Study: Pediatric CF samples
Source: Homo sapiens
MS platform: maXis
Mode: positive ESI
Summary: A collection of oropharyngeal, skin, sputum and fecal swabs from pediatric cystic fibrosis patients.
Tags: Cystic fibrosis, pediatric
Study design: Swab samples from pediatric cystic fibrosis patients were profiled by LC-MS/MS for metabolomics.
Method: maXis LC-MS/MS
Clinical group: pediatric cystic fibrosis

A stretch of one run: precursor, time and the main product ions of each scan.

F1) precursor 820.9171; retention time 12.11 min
255.2290 1.000
447.3127 0.428
818.6149 0.400
175.1350 0.383
117.0877 0.314
807.6516 0.238
283.2635 0.223
818.5735 0.222
371.2451 0.214
398.7618 0.203
425.3745 0.203
125.1317 0.192
293.2072 0.188
297.2289 0.183
219.1642 0.175
795.5290 0.175
221.1542 0.173
796.5311 0.173

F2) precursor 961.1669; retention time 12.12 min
961.1699 1.000
958.6928 0.465
958.7545 0.229
157.1216 0.192
679.4656 0.189
186.1255 0.186
958.1891 0.186
175.1293 0.185
117.0891 0.170
959.2010 0.155
506.3433 0.151
215.1583 0.125
389.2611 0.124
737.5020 0.121
235.1589 0.115
795.5541 0.111
592.4189 0.110
418.2799 0.100

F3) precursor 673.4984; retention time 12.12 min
283.2616 1.000
673.4951 0.560
325.2737 0.184
307.2663 0.140
345.2023 0.129
671.5005 0.128
226.9632 0.122
284.2641 0.119
345.2417 0.118
308.2612 0.117
670.5060 0.106
365.1320 0.091
341.2104 0.088
671.5817 0.087
357.2348 0.087
671.4493 0.087
337.0968 0.084
670.4457 0.082

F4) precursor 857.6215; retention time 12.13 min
792.6019 1.000
157.1209 0.474
855.6452 0.370
855.6844 0.283
793.5848 0.254
145.1024 0.233
173.0893 0.201
175.1316 0.201
187.1474 0.184
541.4291 0.174
854.6509 0.165
680.6020 0.160
525.3552 0.158
229.1912 0.153
159.1410 0.150
273.2147 0.150
186.1198 0.148
447.3038 0.136

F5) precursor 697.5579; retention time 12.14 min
697.5589 1.000
695.5701 0.195
256.2337 0.081
694.5848 0.046
309.2627 0.044
635.5175 0.038
283.2624 0.037
193.0824 0.032
281.2649 0.032
387.2475 0.031
110.1049 0.031
126.0605 0.029
195.1357 0.029
178.1747 0.028
693.5837 0.028
147.0991 0.027
198.1312 0.027
351.1678 0.026

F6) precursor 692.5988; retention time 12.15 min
255.2308 1.000
256.2308 0.199
283.2606 0.169
690.5636 0.070
199.1501 0.047
235.1717 0.046
690.5038 0.038
105.0739 0.034
309.2704 0.034
299.2556 0.032
177.1072 0.030
621.4784 0.030

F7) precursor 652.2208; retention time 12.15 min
337.1043 1.000
338.1057 0.288
649.4587 0.057
649.1083 0.050
649.5333 0.040
339.1087 0.039
650.5323 0.033
648.4561 0.033
309.2748 0.030

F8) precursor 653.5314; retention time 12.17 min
337.1026 1.000
653.5311 0.279
338.1062 0.253
651.5364 0.128
283.2618 0.087
339.1091 0.075
309.2785 0.067
87.0449 0.042
317.1595 0.034

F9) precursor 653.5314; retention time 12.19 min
337.1039 1.000
653.5327 0.234
338.1055 0.226
651.5522 0.096
309.2758 0.065
133.0975 0.035
339.1157 0.033
650.5231 0.033

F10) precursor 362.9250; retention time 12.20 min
163.0743 1.000
105.0323 0.376
164.0767 0.130
90.9725 0.114
320.1471 0.084
361.1347 0.059
111.0427 0.058
321.1753 0.052
106.0339 0.050
243.0929 0.048
164.9118 0.045
295.8986 0.045

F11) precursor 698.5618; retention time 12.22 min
698.5607 1.000
696.5815 0.232
695.5723 0.226
309.2749 0.210
255.2313 0.065
284.2650 0.059
104.9735 0.058
283.2637 0.058
632.4755 0.048
497.3710 0.046
388.2502 0.045
681.4846 0.045
385.2338 0.044
152.1547 0.043
413.3265 0.043
256.2363 0.040
611.9440 0.039
258.2502 0.038

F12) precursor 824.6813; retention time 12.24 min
255.2296 1.000
824.6834 0.189
256.2336 0.185
283.2643 0.091
133.0859 0.087
821.6516 0.079
822.5652 0.071
822.6398 0.054
297.2784 0.049
119.0869 0.046
298.2785 0.046
241.2177 0.044
802.8904 0.041
822.2332 0.040
822.8325 0.039
175.1233 0.035
199.1745 0.031
554.8749 0.031

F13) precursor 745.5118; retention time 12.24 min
745.5112 1.000
741.5832 0.914
743.5854 0.784
742.5837 0.783
117.0906 0.619
679.4578 0.478
737.5092 0.474
447.2914 0.441
380.2442 0.362
99.0813 0.353
525.3541 0.294
467.3091 0.273
389.2563 0.269
233.1743 0.251
244.1657 0.243
738.5027 0.241
496.3236 0.239
226.9533 0.231

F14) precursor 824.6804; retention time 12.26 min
255.2307 1.000
824.6790 0.337
256.2380 0.140
821.6525 0.106
283.2583 0.092
547.4062 0.064
822.6509 0.063
822.5856 0.054
257.2397 0.052
371.2266 0.050
213.1566 0.048
188.1517 0.043
257.2612 0.041
822.2271 0.041
114.1428 0.039
227.2324 0.039
163.0737 0.037
175.1292 0.036

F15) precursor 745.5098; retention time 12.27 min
742.5825 1.000
743.5827 0.761
175.1306 0.611
745.5081 0.606
741.5822 0.479
621.4261 0.358
438.2866 0.353
737.5063 0.346
679.4618 0.330
496.8307 0.296
409.7696 0.282
505.3267 0.277
380.2414 0.263
467.3096 0.258
115.0767 0.255
389.2461 0.243
233.1774 0.236
496.3325 0.219

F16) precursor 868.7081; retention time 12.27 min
255.2290 1.000
868.7031 0.481
866.6846 0.416
283.2640 0.267
865.6970 0.149
256.2417 0.135
241.2136 0.112
161.1182 0.079
337.1080 0.075
864.6495 0.074
133.0853 0.069
505.3930 0.066
158.9638 0.052
125.1301 0.049
866.5847 0.049
201.1693 0.048
215.1442 0.048
195.1050 0.048

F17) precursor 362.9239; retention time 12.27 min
163.0736 1.000
105.0335 0.681
106.0358 0.455
164.0798 0.426
158.9624 0.204
90.9760 0.192
226.9473 0.126
91.0533 0.102
110.1055 0.102
327.0332 0.084
295.0928 0.079
151.0948 0.076
243.0985 0.068
361.2265 0.068
165.0931 0.067

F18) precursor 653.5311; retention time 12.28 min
337.1032 1.000
653.5308 0.695
338.1050 0.214
651.5297 0.068
283.2594 0.048
339.1067 0.046

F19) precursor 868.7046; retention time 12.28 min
255.2301 1.000
868.7011 0.506
866.6746 0.452
865.6865 0.263
256.2344 0.156
283.2636 0.142
315.2848 0.129
177.1121 0.103
865.6160 0.099
183.2096 0.099
241.2154 0.099
283.2386 0.096
345.2442 0.087
175.1128 0.085
583.4453 0.083
179.1163 0.082
353.2577 0.080
569.4420 0.079

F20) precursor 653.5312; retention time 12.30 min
337.1032 1.000
653.5304 0.936
338.1043 0.121
283.2607 0.117
651.5551 0.101
651.5044 0.064
255.2288 0.062
256.2309 0.049
309.2748 0.048
257.2314 0.042
438.2953 0.033
311.1951 0.031

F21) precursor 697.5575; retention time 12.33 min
697.5608 1.000
695.5698 0.134
255.2302 0.094
283.2621 0.045
627.4836 0.037
631.4929 0.034
256.2330 0.029
631.4583 0.029
388.2502 0.026
401.2354 0.025
662.6048 0.025
632.4636 0.022
411.3203 0.019
354.8500 0.019
647.6293 0.018
387.2599 0.018
175.1098 0.017
175.0340 0.017

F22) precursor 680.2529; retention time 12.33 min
365.1355 1.000
337.1026 0.409
366.1402 0.285
283.2643 0.210
255.2320 0.160
338.1046 0.131
227.1983 0.094
677.5600 0.044
284.2605 0.040
678.5516 0.030
367.1358 0.030

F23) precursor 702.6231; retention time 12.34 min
309.2754 1.000
699.5621 0.329
310.2832 0.261
700.5747 0.206
365.1295 0.168
283.2664 0.144
311.2973 0.134
133.0891 0.092
393.2826 0.086
631.4749 0.074
226.9498 0.067
698.5484 0.064
233.0779 0.064
389.2267 0.063
87.0470 0.061
415.2877 0.060
378.2199 0.059
635.5135 0.058

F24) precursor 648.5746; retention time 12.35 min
255.2301 1.000
337.1036 0.760
256.2343 0.164
338.1045 0.079
283.2634 0.048
177.1096 0.034

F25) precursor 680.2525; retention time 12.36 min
365.1342 1.000
337.1017 0.540
366.1349 0.207
283.2601 0.151
338.1071 0.099
255.2307 0.099
227.1995 0.061
678.5831 0.048
677.5230 0.045
284.2624 0.044
256.2357 0.038
367.1492 0.036
676.5989 0.035

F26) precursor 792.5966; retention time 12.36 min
792.5969 1.000
789.5734 0.270
790.6443 0.249
789.6152 0.216
255.2271 0.204
790.6002 0.189
175.1317 0.150
283.2668 0.147
453.2949 0.135
161.1312 0.129
481.3663 0.117
243.2151 0.112
133.1029 0.105
505.3334 0.105
291.2098 0.102
256.2323 0.101
137.0993 0.096
511.3222 0.094

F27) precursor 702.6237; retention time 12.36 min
309.2784 1.000
310.2800 0.279
699.5554 0.229
700.5709 0.163
311.2907 0.156
365.1320 0.130
699.5106 0.125
698.5671 0.080
283.2686 0.076
133.0854 0.074
401.2358 0.073
253.1962 0.062
338.2368 0.057
89.0591 0.057
377.3243 0.056
632.4646 0.055
184.0774 0.051
193.1241 0.048

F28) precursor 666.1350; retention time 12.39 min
663.5517 1.000
664.5524 0.616
447.2922 0.275
117.0922 0.221
563.3768 0.192
505.3334 0.140
621.4171 0.131
175.1314 0.126
389.2488 0.117
233.1742 0.114
186.1222 0.098
215.1454 0.096
438.2906 0.094
273.1854 0.073
622.4206 0.071
115.0750 0.071
291.2203 0.070
467.3030 0.066

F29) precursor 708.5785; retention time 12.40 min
365.1346 1.000
366.1397 0.193
708.5836 0.151
361.2351 0.079
279.1559 0.055
119.0833 0.049
362.2358 0.048
281.2440 0.047
706.5728 0.047
641.4763 0.045
175.1093 0.041
503.3234 0.038
267.2364 0.037
279.1877 0.036
139.0724 0.034
97.0634 0.033
573.5347 0.033
704.6205 0.032

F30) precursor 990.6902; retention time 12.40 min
987.7062 1.000
988.2153 0.854
987.1966 0.562
990.6909 0.418
117.0901 0.353
988.6996 0.292
175.1321 0.291
447.3003 0.235
186.1294 0.230
389.2575 0.226
987.7854 0.226
157.1175 0.211
389.7754 0.191
737.5053 0.190
678.4367 0.185
215.1659 0.167
291.2171 0.167
302.2041 0.163

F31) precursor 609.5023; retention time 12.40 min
609.5057 1.000
607.5331 0.210
283.2601 0.092
607.4951 0.063
158.9621 0.057
285.0101 0.053
89.0582 0.053
148.9610 0.051
297.2231 0.050
353.2708 0.050
151.0791 0.049
167.0477 0.046
221.1373 0.045
337.1096 0.045
351.2924 0.044
257.2356 0.041
318.2670 0.040
123.0818 0.040

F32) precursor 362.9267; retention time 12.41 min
163.0741 1.000
105.0319 0.458
243.0962 0.343
158.9632 0.160
164.0730 0.149
106.0352 0.105
303.1371 0.087
124.0423 0.085
361.1968 0.059
226.9510 0.057
293.0906 0.055
178.1313 0.054

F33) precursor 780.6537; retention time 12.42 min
255.2305 1.000
283.2594 0.319
256.2326 0.311
241.2152 0.108
780.6562 0.077
89.0589 0.061
297.2726 0.060
777.6080 0.056
133.0867 0.054
395.2376 0.051
778.6179 0.044
177.1126 0.040
778.6575 0.038
411.3517 0.037
438.7878 0.036
140.1570 0.034
311.2717 0.033
271.1620 0.032

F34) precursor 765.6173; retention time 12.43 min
765.6146 1.000
763.6134 0.354
309.2792 0.238
133.0982 0.190
621.4305 0.160
745.5295 0.160
481.3665 0.146
719.5535 0.141
389.2451 0.139
761.5881 0.135
409.2576 0.133
365.1335 0.130
91.0521 0.117
100.1100 0.117
312.3050 0.116
762.6196 0.116
183.1005 0.115
430.2952 0.113

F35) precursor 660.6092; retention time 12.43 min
309.2793 1.000
311.2920 0.240
310.2811 0.202
563.3800 0.155
389.2513 0.102
233.1706 0.091
447.2950 0.086
621.4207 0.082
505.3382 0.071
175.1345 0.048
503.3186 0.042
448.2948 0.042
622.4285 0.036
658.5020 0.036
317.1689 0.036
331.2143 0.031
181.9553 0.031

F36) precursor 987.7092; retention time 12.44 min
987.7134 1.000
157.1201 0.603
117.0905 0.555
984.7322 0.364
985.7347 0.333
291.2155 0.319
175.1335 0.304
244.1652 0.262
273.1919 0.232
985.6826 0.213
233.1737 0.211
360.2448 0.211
215.1589 0.187
186.1237 0.185
159.1386 0.182
389.2809 0.173
737.5087 0.168
331.2359 0.158

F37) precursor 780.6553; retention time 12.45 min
255.2307 1.000
283.2594 0.148
256.2330 0.128
780.6512 0.089
241.2127 0.077
297.2775 0.053
777.5792 0.043
387.3053 0.033
777.6577 0.032
778.6584 0.031

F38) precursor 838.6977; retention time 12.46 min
283.2617 1.000
838.6909 0.316
284.2655 0.311
269.2473 0.182
311.2931 0.164
836.6567 0.132
662.5938 0.130
706.6311 0.124
109.0641 0.112
261.2191 0.102
683.5138 0.087
550.4252 0.085
737.5146 0.079
109.1050 0.078
599.4352 0.078
99.0825 0.078
554.3732 0.078
175.1333 0.077

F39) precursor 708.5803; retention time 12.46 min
365.1339 1.000
366.1371 0.316
708.5839 0.147
199.1463 0.078
310.2781 0.072
153.0928 0.063
361.2323 0.062
255.2294 0.059
227.1959 0.059
422.3724 0.053
226.9470 0.050
399.2096 0.050
191.1831 0.049
233.1525 0.048
395.3480 0.048
149.0952 0.047
152.1157 0.045
148.1191 0.045

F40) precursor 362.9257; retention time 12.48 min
163.0746 1.000
105.0320 0.499
106.0361 0.251
90.9749 0.204
158.9681 0.198
243.0947 0.198
226.9521 0.191
164.0789 0.188
105.0514 0.115
161.0148 0.108
233.0669 0.100
215.1801 0.087
163.1045 0.086
292.1523 0.086
361.2024 0.086
277.1469 0.085
319.1662 0.085
165.0767 0.079

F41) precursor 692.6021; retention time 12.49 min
255.2302 1.000
256.2340 0.143
283.2601 0.103
667.7847 0.036
241.2177 0.033

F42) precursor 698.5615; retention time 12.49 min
698.5587 1.000
695.5492 0.297
696.5538 0.154
283.2617 0.151
560.4942 0.104
255.2291 0.068
165.0889 0.052
411.2726 0.052
121.1024 0.052
387.2374 0.046
267.1501 0.044
177.1059 0.040
403.2407 0.040
257.2370 0.037
288.9416 0.037
662.0059 0.037
192.1411 0.035
175.0312 0.034

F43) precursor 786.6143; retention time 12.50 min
786.6195 1.000
783.5760 0.540
784.6006 0.391
283.2602 0.331
284.2649 0.210
720.6188 0.200
184.0692 0.188
307.2567 0.185
782.6013 0.155
291.2528 0.154
453.2932 0.152
503.3446 0.149
311.2862 0.148
321.1914 0.144
717.4764 0.139
163.0719 0.138
226.9603 0.138
446.3446 0.135

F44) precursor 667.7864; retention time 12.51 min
667.7840 1.000
233.1763 0.405
447.2910 0.340
665.5583 0.320
389.2482 0.262
563.3754 0.262
273.1843 0.218
621.4181 0.193
175.1327 0.192
505.3322 0.178
409.2639 0.178
664.5613 0.155
215.1461 0.135
390.2452 0.135
400.7606 0.132
157.1214 0.130
448.2922 0.128
325.1950 0.126

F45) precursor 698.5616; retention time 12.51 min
698.5612 1.000
695.5464 0.278
696.5400 0.212
560.4913 0.095
283.2658 0.070
309.2767 0.059
413.3116 0.049
387.2587 0.048
263.2331 0.044
149.0925 0.043
399.2124 0.042
679.5936 0.042
694.7384 0.042
257.2335 0.041
561.4976 0.040
155.1011 0.040
680.6184 0.040
696.4566 0.038

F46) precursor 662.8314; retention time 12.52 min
175.1321 1.000
233.1717 0.995
117.0918 0.754
505.3344 0.649
389.2518 0.595
447.2896 0.590
563.3744 0.528
291.2140 0.485
621.4199 0.407
311.2882 0.350
186.1241 0.309
115.0762 0.302
273.1983 0.301
349.2574 0.288
619.4011 0.280
244.1682 0.258
331.2142 0.240
367.2668 0.239

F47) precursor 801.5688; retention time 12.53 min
799.6303 1.000
801.5717 0.703
117.0912 0.574
233.1735 0.473
175.1324 0.466
157.1237 0.412
737.5146 0.366
291.2220 0.298
796.5483 0.240
680.4671 0.233
380.2458 0.223
467.8040 0.221
118.0959 0.216
377.3217 0.216
621.4149 0.213
447.2928 0.210
525.8425 0.205
564.3726 0.203

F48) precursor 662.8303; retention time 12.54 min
175.1342 1.000
233.1744 0.830
447.2947 0.784
311.2925 0.754
117.0896 0.622
505.3309 0.617
563.3847 0.585
621.4214 0.479
157.1225 0.465
467.3044 0.422
438.2831 0.344
291.2179 0.315
310.2819 0.304
389.2507 0.282
349.2557 0.242
244.1645 0.235
380.2415 0.234
115.0738 0.216

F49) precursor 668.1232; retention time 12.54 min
668.1180 1.000
447.2967 0.563
665.5643 0.469
389.2522 0.446
117.0901 0.368
563.3767 0.308
664.5561 0.267
273.1874 0.248
666.5669 0.234
409.2641 0.230
438.2860 0.229
505.3322 0.224
365.1342 0.211
621.4165 0.208
197.1131 0.203
186.1218 0.190
331.2082 0.181
467.3060 0.151

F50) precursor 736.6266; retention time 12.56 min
255.2301 1.000
283.2620 0.162
256.2366 0.159
736.6310 0.140
284.2662 0.098
241.2155 0.094
184.0708 0.078
734.6274 0.054
177.1128 0.045
411.3539 0.042
117.0908 0.040
297.2887 0.040
734.5776 0.036
175.1310 0.035
242.2188 0.032

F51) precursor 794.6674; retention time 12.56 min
283.2617 1.000
284.2648 0.307
792.6004 0.295
794.6686 0.256
269.2466 0.241
791.6315 0.140
255.2291 0.130
117.0907 0.118
121.0994 0.104
792.6688 0.087
285.2745 0.085
226.9441 0.080
317.2990 0.073
790.6695 0.072
175.1285 0.071
358.2605 0.071
381.3426 0.070
256.2326 0.069

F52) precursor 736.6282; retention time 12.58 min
255.2307 1.000
283.2608 0.232
256.2343 0.200
736.6245 0.133
241.2164 0.079
734.5442 0.050
255.2702 0.046
733.5667 0.041
679.4528 0.039
226.9498 0.036
284.2709 0.036
447.2904 0.035
298.2804 0.033
340.3419 0.031

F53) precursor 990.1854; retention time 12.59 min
990.1883 1.000
987.2077 0.839
987.7078 0.639
988.2166 0.372
273.1891 0.265
175.1337 0.260
235.1595 0.232
679.4586 0.221
233.1739 0.210
115.0763 0.201
737.4986 0.184
291.2143 0.175
215.1497 0.171
360.2489 0.170
987.8132 0.165
117.0903 0.150
795.5321 0.146
969.6680 0.125

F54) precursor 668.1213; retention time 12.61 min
668.1184 1.000
665.5666 0.831
447.2967 0.673
389.2472 0.631
650.5734 0.481
438.2882 0.400
563.3727 0.361
664.5486 0.320
505.3335 0.316
664.4438 0.315
117.0904 0.315
365.1347 0.304
186.1256 0.293
666.5713 0.291
448.2906 0.276
621.4164 0.256
371.2413 0.252
564.3695 0.248

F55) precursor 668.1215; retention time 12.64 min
409.2644 1.000
668.1287 0.976
621.4189 0.946
665.5677 0.895
505.3264 0.850
389.2500 0.775
563.3811 0.648
117.0909 0.607
186.1233 0.586
244.1604 0.519
666.5681 0.507
233.1721 0.485
664.5587 0.482
447.2936 0.429
448.2931 0.425
496.3248 0.414
552.3274 0.402
651.5803 0.400

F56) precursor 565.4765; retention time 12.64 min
565.4771 1.000
226.9482 0.316
158.9642 0.189
563.4594 0.162
283.2648 0.130
167.0786 0.097
563.3953 0.097
261.1181 0.080
131.0800 0.070
268.2650 0.070
562.4813 0.069
89.0506 0.066
310.3156 0.063
98.0711 0.062
498.3757 0.060
161.1278 0.058
230.1192 0.054
264.2718 0.052

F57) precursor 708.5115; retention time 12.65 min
551.3267 1.000
607.3870 0.807
365.1349 0.744
663.4548 0.565
495.2631 0.494
664.4537 0.335
552.3303 0.312
608.3955 0.288
255.2336 0.259
496.2691 0.215
366.1376 0.160
311.2971 0.130
361.2429 0.107
439.1931 0.079
706.6380 0.074
665.4532 0.071
609.4006 0.070
708.5033 0.067

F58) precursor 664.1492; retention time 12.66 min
495.2651 1.000
551.3270 0.769
607.3890 0.389
496.2687 0.367
439.2005 0.297
608.3945 0.217
552.3354 0.213
621.4198 0.195
389.2493 0.165
447.2921 0.164
505.3338 0.144
563.3790 0.114
438.2858 0.109
383.1408 0.092
311.2903 0.079
440.2075 0.077
115.0743 0.075
525.3522 0.073

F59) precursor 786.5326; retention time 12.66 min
124.0867 1.000
783.5944 0.122
125.0886 0.117
784.6155 0.104
445.2268 0.077
125.1097 0.047
149.1319 0.045
95.0987 0.041
262.2504 0.033

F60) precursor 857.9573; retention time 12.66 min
696.6111 1.000
697.6165 0.357
233.1755 0.304
209.1544 0.258
157.1258 0.253
792.6021 0.250
853.6085 0.208
737.5103 0.175
447.2881 0.174
251.1835 0.170
101.0943 0.162
349.2568 0.161
698.6168 0.153
196.1075 0.145
291.2197 0.138
311.2168 0.137
506.3422 0.135
438.2901 0.129

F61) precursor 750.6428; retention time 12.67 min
283.2589 1.000
747.6002 0.294
284.2596 0.257
255.2179 0.238
685.4416 0.226
269.2485 0.225
205.1208 0.183
748.5912 0.175
117.0893 0.160
223.1687 0.147
351.2087 0.142
293.2086 0.139
233.1755 0.125
177.1150 0.114
551.3195 0.106
495.3322 0.101
412.3676 0.100
217.0765 0.099

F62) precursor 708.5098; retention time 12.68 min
551.3267 1.000
607.3868 0.748
365.1354 0.644
663.4526 0.521
495.2653 0.432
664.4556 0.345
608.3963 0.256
552.3289 0.234
496.2689 0.156
439.2085 0.101
366.1342 0.097
609.3919 0.087
708.5179 0.079
706.6285 0.073
255.2302 0.072
109.0999 0.068
233.1717 0.067
365.1775 0.067

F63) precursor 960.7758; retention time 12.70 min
309.2788 1.000
960.7654 0.458
310.2793 0.318
226.9482 0.309
957.6782 0.188
958.7229 0.157
147.1182 0.132
559.4506 0.108
336.2941 0.105
165.1357 0.099
397.3285 0.097
196.0646 0.096
956.7527 0.096
291.2652 0.095
124.0913 0.093
771.6744 0.093
177.1234 0.091
83.0904 0.089

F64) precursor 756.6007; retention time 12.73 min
756.6022 1.000
117.0884 0.267
291.2131 0.206
417.2205 0.203
175.1326 0.184
753.5582 0.164
445.2956 0.141
309.2757 0.132
754.6304 0.131
397.3774 0.122
690.4997 0.109
108.0862 0.107
471.3102 0.105
121.1019 0.104
352.2163 0.101
376.2116 0.100
137.1082 0.098
393.2907 0.098

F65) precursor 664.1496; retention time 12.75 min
495.2617 1.000
551.3299 0.606
439.2043 0.523
447.2933 0.368
255.2305 0.308
607.3826 0.256
661.5311 0.249
496.2663 0.242
389.2531 0.229
608.3893 0.224
552.3278 0.188
226.9494 0.166
331.2027 0.152
621.4131 0.142
622.4256 0.138
311.2984 0.136
115.0735 0.134
438.2880 0.133

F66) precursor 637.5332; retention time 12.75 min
637.5339 1.000
635.5201 0.285
158.9633 0.202
283.2613 0.169
337.1003 0.131
226.9504 0.129
284.2589 0.107
245.1819 0.078
313.3026 0.078
634.5284 0.077
397.3073 0.075
365.1370 0.073
377.2416 0.071
635.4233 0.069
429.2754 0.069
329.2023 0.068
411.3490 0.063
337.2726 0.063

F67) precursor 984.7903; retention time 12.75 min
283.2632 1.000
984.7916 0.495
284.2619 0.270
157.1196 0.239
795.5399 0.183
175.1293 0.160
117.0881 0.156
291.2155 0.150
738.5081 0.144
621.4222 0.140
233.1763 0.133
737.5056 0.131
407.3011 0.125
176.1392 0.090
262.7097 0.082
285.2681 0.076
853.5781 0.074
111.1079 0.070

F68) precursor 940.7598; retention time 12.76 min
283.2628 1.000
940.7674 0.534
284.2636 0.165
938.7122 0.107
937.6787 0.095
216.9268 0.090
119.0821 0.079
279.1237 0.078
938.1273 0.076
861.6631 0.072
115.0784 0.068
413.3767 0.067
316.3043 0.064
391.9908 0.061
491.2901 0.061
651.4828 0.061
133.0818 0.061
227.2343 0.061

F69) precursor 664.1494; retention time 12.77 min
607.3881 1.000
255.2279 0.829
551.3268 0.823
311.2942 0.596
447.2908 0.506
117.0921 0.478
608.3979 0.475
563.3743 0.469
621.4295 0.399
661.5270 0.344
495.2613 0.336
215.1396 0.311
423.3575 0.309
175.1350 0.303
233.1692 0.303
409.2609 0.291
349.2470 0.285
661.5670 0.281

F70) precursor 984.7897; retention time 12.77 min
283.2623 1.000
984.7866 0.577
117.0920 0.126
284.2596 0.110
115.0735 0.106
853.5849 0.093
982.7416 0.092
234.1742 0.092
621.4131 0.089
231.1547 0.086
291.2181 0.085
139.0692 0.081
157.1251 0.081
309.1943 0.079
226.9444 0.077
273.1809 0.073
175.1315 0.071
737.4849 0.068

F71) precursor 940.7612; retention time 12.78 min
283.2611 1.000
940.7635 0.413
284.2640 0.162
226.9530 0.134
327.2928 0.103
149.1284 0.076
274.1524 0.071
285.2684 0.071
632.4666 0.067
177.1132 0.067
133.0920 0.062
270.1984 0.062
589.4700 0.060
175.0950 0.057
267.1573 0.055
87.0458 0.055
143.1047 0.055
937.8049 0.055

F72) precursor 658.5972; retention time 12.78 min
309.2766 1.000
655.5435 0.336
311.2896 0.305
310.2810 0.271
317.1712 0.261
656.5364 0.116
283.2675 0.113
343.2219 0.107
195.1229 0.101
133.0829 0.079
455.3291 0.077
221.1120 0.060
95.0854 0.059
307.2635 0.056
459.3741 0.056
654.5314 0.054
181.0777 0.050
226.9724 0.050

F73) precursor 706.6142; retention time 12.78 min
365.1343 1.000
283.2612 0.276
366.1327 0.259
551.3249 0.158
269.2444 0.128
607.3824 0.127
255.2339 0.115
284.2636 0.114
663.4536 0.095
703.5374 0.089
495.2572 0.078
365.0921 0.071
552.3337 0.070
664.4559 0.067
608.3901 0.060
311.2898 0.059
111.1160 0.058
411.3584 0.058

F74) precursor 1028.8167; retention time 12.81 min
365.1354 1.000
283.2625 0.761
1028.8201 0.602
366.1373 0.276
284.2729 0.129
366.2938 0.101
1011.7967 0.099
422.8907 0.092
550.3163 0.091
244.1174 0.087
362.9384 0.086
271.2670 0.083
309.1652 0.083
1025.7318 0.083
645.4446 0.081
792.5219 0.080
163.1275 0.079
262.1523 0.077
